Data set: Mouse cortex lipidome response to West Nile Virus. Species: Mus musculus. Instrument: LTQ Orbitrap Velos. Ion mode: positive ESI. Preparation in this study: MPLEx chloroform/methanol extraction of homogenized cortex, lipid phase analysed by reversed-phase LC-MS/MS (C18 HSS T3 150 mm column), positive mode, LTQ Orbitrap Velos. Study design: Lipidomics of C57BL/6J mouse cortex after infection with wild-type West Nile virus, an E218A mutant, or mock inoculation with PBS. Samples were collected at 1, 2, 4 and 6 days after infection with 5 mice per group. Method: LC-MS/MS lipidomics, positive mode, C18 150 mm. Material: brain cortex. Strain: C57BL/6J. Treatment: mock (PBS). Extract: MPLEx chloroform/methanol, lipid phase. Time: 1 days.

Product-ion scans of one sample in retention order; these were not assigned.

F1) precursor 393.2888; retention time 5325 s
(149.0277,13)
(181.0009,16)
(203.0201,14)
(213.0635,12)
(221.1081,10)
(225.1570,7)
(237.2697,11)
(249.7585,14)
(259.0242,8)
(279.2458,8)
(280.2050,13)
(281.0598,20)
(286.9888,13)
(300.9742,8)
(308.0600,16)
(311.1662,44)
(319.2246,21)
(321.0284,11)
(331.3393,10)
(333.2789,78)
(335.0623,24)
(349.0374,8)
(350.1776,8)
(357.3131,15)
(359.2470,12)
(361.1376,19)
(375.2887,100)
(376.2781,28)

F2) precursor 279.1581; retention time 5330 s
(163.1249,18)
(167.0605,42)
(177.1276,9)
(181.1813,21)
(204.9747,15)
(207.1850,5)
(218.9626,8)
(221.2309,19)
(243.1931,8)
(261.1381,100)

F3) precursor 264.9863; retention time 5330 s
(95.0853,4)
(97.1010,4)
(109.1009,4)
(111.1166,2)
(121.1010,3)
(123.1164,3)
(135.1163,4)
(149.1324,3)
(221.9918,4)
(222.9760,100)
(223.9773,64)
(224.9780,21)
(247.2411,7)
(264.9863,42)

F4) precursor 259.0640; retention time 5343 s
(83.0408,4)
(122.9354,8)
(129.0930,5)
(137.0469,6)
(140.9635,8)
(147.0057,4)
(156.9774,43)
(159.1790,8)
(168.9251,5)
(173.2190,5)
(174.1880,4)
(175.1281,18)
(176.9528,11)
(185.0740,31)
(195.1617,4)
(198.1946,7)
(199.1754,20)
(200.0200,11)
(201.2317,13)
(203.1446,6)
(213.1535,48)
(215.1781,13)
(217.0712,62)
(220.7548,9)
(223.2703,13)
(227.2855,5)
(241.1473,100)
(242.0334,12)

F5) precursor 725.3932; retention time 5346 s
(340.0590,5)
(351.3327,19)
(361.2411,3)
(364.3836,5)
(365.3533,4)
(434.7303,4)
(605.5269,7)
(626.8174,10)
(627.5287,100)
(640.3309,4)
(643.1403,3)
(665.3925,3)
(666.6526,4)
(681.6282,7)
(682.5417,3)
(706.7761,9)
(707.6014,8)
(708.2491,14)
(716.7968,5)

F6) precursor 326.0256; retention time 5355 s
(153.0694,4)
(222.9932,3)
(223.9774,8)
(224.9780,70)
(233.0356,7)
(251.0456,3)
(266.0048,37)
(266.9887,100)

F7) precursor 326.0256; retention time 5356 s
(128.8363,3)
(154.1104,4)
(165.1119,3)
(179.1689,7)
(180.2026,3)
(181.0068,4)
(183.1356,3)
(193.0916,5)
(212.0150,3)
(220.0040,2)
(222.0621,5)
(238.0733,9)
(241.1555,5)
(243.9348,4)
(263.2088,3)
(265.9559,100)
(267.0427,42)
(268.1445,10)
(279.2286,3)
(281.3461,3)
(284.2068,7)
(289.2618,7)
(290.3577,6)
(296.1424,3)
(298.2759,4)
(307.1284,15)
(308.1774,37)
(309.1543,10)

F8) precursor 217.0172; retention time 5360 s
(129.0748,5)
(136.1292,7)
(139.9973,5)
(141.0856,5)
(143.1419,8)
(147.1137,3)
(155.0358,58)
(157.1165,90)
(161.0527,5)
(173.1209,88)
(175.0368,9)
(176.0118,9)
(185.1736,4)
(189.0918,4)
(198.9943,100)

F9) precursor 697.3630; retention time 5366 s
(311.3361,21)
(312.3376,6)
(323.3202,15)
(340.0363,6)
(426.6916,3)
(509.2379,4)
(551.2849,2)
(577.4452,16)
(599.5225,100)
(600.3926,2)
(609.4836,5)
(612.0847,6)
(637.2301,6)
(638.7368,4)
(639.3595,4)
(678.7633,10)
(680.1297,21)

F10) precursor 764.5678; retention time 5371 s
(579.5634,4)
(623.4819,100)
(679.4698,2)
(680.0726,2)
(704.3278,3)
(706.4502,4)
(746.5936,11)
(747.6639,8)

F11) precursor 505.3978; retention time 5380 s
(269.0726,6)
(271.1500,5)
(291.2314,8)
(303.1390,5)
(337.9886,6)
(363.0157,8)
(372.1572,5)
(375.2681,9)
(403.2949,7)
(415.3411,4)
(417.2727,11)
(420.0359,7)
(420.9998,7)
(423.1490,12)
(429.3680,5)
(439.4133,6)
(445.3940,31)
(447.2914,14)
(449.3207,7)
(461.4117,5)
(462.3390,11)
(463.3599,8)
(470.3125,7)
(471.3779,5)
(487.3692,100)
(488.3106,27)
(489.2826,9)
(496.9608,13)

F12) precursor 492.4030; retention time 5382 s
(212.0989,2)
(270.2150,15)
(286.9892,2)
(289.0810,3)
(328.3112,2)
(362.1956,2)
(372.2997,2)
(389.1770,3)
(392.9093,5)
(405.3927,2)
(407.0718,7)
(409.0049,3)
(410.1301,4)
(410.9704,3)
(418.2978,3)
(431.5050,2)
(432.3250,15)
(433.0167,4)
(434.1723,2)
(447.2386,100)
(447.9589,4)
(456.2392,6)
(457.1130,4)
(464.5348,2)
(474.3292,29)
(475.2441,16)
